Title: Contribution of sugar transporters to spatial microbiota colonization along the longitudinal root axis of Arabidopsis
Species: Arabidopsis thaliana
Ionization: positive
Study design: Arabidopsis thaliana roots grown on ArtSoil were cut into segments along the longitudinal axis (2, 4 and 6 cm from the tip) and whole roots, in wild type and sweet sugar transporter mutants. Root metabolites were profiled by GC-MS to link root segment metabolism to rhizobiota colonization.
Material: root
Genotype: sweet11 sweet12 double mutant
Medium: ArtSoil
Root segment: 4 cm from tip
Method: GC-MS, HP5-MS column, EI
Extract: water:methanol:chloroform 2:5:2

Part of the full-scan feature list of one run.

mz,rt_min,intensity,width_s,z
204.1,21.99,1.2e5,2,1
73.1,22.15,9.6e4,2,1
221.1,22.15,1.5e5,2,1
281.0,22.15,1.2e5,2,1
147.1,22.15,1.2e5,2,1
415.1,22.15,1.7e4,2,1
327.0,22.15,1.5e4,2,1
355.1,22.16,1.6e5,2,1
429.1,22.16,1.1e5,2,1
295.1,22.16,5.5e4,2,1
503.2,22.16,3.8e4,2,1
341.0,22.16,3.7e4,2,1
369.1,22.16,2.8e4,2,1
267.0,22.16,2.0e4,2,1
217.1,22.75,1.5e4,2,1
73.1,22.88,5.8e4,2,1
221.1,22.88,9.5e4,2,1
355.1,22.88,8.8e4,2,1
147.1,22.88,8.4e4,3,1
281.0,22.88,8.1e4,3,1
429.1,22.88,6.3e4,2,1
295.1,22.88,3.1e4,2,1
341.0,22.88,2.5e4,2,1
503.2,22.88,2.3e4,2,1
431.1,22.88,1.9e4,2,1
369.1,22.88,1.6e4,2,1
83.1,23.52,1.5e4,2,1
295.1,23.70,2.0e4,3,1
281.0,23.71,5.8e4,3,1
221.1,23.71,5.8e4,2,1
73.1,23.71,3.7e4,4,-
429.1,23.71,3.5e4,3,1
341.0,23.71,1.7e4,3,1
355.1,23.71,5.3e4,3,1
133.0,23.92,1.9e4,3,-
129.1,23.92,6.1e4,2,1
255.2,23.92,1.9e4,2,1
95.1,23.92,1.9e4,2,-
119.1,23.92,1.8e4,2,-
107.1,23.92,1.7e4,2,-
